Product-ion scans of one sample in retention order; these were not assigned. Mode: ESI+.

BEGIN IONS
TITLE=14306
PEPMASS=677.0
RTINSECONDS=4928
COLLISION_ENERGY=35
203.3 13
251.1 13
265.0 26
279.2 13
293.2 16
337.2 29
405.5 17
413.2 21
424.3 17
425.4 13
449.5 16
466.3 17
475.0 13
482.8 15
515.2 21
528.8 13
554.5 19
556.8 24
560.5 14
587.4 13
619.1 21
631.0 27
638.2 26
653.7 35
658.8 100
659.7 26
667.4 18
668.2 18
END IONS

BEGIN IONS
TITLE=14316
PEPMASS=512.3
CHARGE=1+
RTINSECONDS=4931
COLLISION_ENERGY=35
165.0 20
217.2 12
226.0 15
230.1 14
241.1 10
259.1 13
278.2 11
280.2 12
296.3 10
297.0 11
327.3 20
349.4 14
352.4 12
354.2 10
368.3 10
369.6 25
392.7 20
400.7 39
426.6 12
434.4 28
441.3 12
450.4 9
464.4 12
466.2 15
474.5 13
493.7 40
494.7 100
495.5 12
END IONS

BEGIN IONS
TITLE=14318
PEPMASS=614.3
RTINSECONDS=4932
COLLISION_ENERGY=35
176.9 19
208.6 21
241.3 19
296.9 26
324.5 38
339.3 18
350.1 49
399.6 18
415.3 21
447.2 21
466.5 25
495.5 23
499.2 23
510.6 79
512.0 38
521.0 18
524.1 26
528.2 18
542.8 32
554.5 20
558.9 19
567.4 23
568.4 84
570.7 67
572.3 39
578.4 44
595.6 35
596.3 100
END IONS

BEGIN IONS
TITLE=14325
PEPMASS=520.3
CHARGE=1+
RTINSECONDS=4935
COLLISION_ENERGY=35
184.0 100
502.4 65
END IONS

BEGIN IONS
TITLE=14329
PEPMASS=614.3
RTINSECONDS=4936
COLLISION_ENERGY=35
249.2 14
260.9 17
268.2 18
283.3 17
285.5 24
345.7 33
382.1 29
383.4 20
409.0 19
410.1 36
464.0 20
495.4 20
522.4 15
548.5 15
551.3 32
554.4 19
561.3 18
567.3 62
568.0 22
573.3 20
578.0 53
579.3 24
583.4 26
590.9 20
595.9 100
596.9 52
597.7 21
611.6 19
END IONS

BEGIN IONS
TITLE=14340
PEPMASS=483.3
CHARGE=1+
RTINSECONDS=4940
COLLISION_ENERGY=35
184.1 52
185.0 13
258.2 2
311.1 1
321.3 1
347.5 1
353.5 1
405.5 1
409.2 2
423.1 1
464.4 76
465.5 100
474.1 1
END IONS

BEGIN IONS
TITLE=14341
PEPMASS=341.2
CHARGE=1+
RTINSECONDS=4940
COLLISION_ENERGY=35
109.0 1
120.9 1
122.9 2
137.1 1
247.3 4
249.1 1
299.4 1
301.3 2
307.3 7
325.2 100
END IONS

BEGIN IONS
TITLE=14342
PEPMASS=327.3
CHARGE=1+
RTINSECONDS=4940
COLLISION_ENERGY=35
109.1 2
110.9 2
123.0 1
129.0 1
130.0 3
143.1 2
144.1 1
154.9 2
157.1 1
157.9 2
170.0 1
200.1 1
213.1 2
214.2 3
227.2 2
228.1 4
234.2 2
249.1 2
250.2 5
252.1 2
268.3 1
281.3 2
282.3 6
292.2 5
293.2 2
300.2 3
310.2 100
311.1 3
END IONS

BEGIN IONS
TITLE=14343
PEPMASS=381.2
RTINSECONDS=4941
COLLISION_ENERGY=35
192.9 2
258.1 1
263.7 1
291.0 1
293.2 2
305.5 3
307.2 3
308.3 3
321.2 3
323.2 4
335.1 3
336.0 1
339.2 3
340.3 4
345.3 1
348.5 2
353.3 1
363.2 100
364.4 4
371.7 2
372.6 2
381.3 1
END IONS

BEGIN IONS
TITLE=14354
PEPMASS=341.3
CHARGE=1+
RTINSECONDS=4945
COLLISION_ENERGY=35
109.0 2
130.8 1
135.1 1
145.0 1
149.0 1
247.2 4
255.2 1
297.0 1
301.0 2
307.4 5
325.2 100
328.2 1
END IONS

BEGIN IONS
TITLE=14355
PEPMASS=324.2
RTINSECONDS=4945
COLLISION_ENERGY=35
212.1 3
268.1 100
306.2 2
END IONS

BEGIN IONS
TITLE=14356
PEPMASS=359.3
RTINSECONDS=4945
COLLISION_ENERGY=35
118.9 3
122.8 3
135.1 4
160.0 3
209.0 3
211.2 3
233.0 3
246.6 5
247.2 6
251.2 17
265.2 12
271.0 13
277.2 4
285.0 6
289.3 5
299.1 4
313.1 7
315.1 7
317.2 6
323.3 10
326.0 3
331.2 9
340.6 18
341.3 100
344.0 26
345.4 3
349.6 15
359.4 7
END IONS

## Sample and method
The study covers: Daucus carota, Capsicum annuum, Malus pumila, Brassica oleracea var. italica
Mass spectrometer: LTQ-FT (Thermo Fisher Scientific)
This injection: organism: Citrus sinensis; tissue: peeled fruit; isolate: KDRI2022_SE62_KP011
Study: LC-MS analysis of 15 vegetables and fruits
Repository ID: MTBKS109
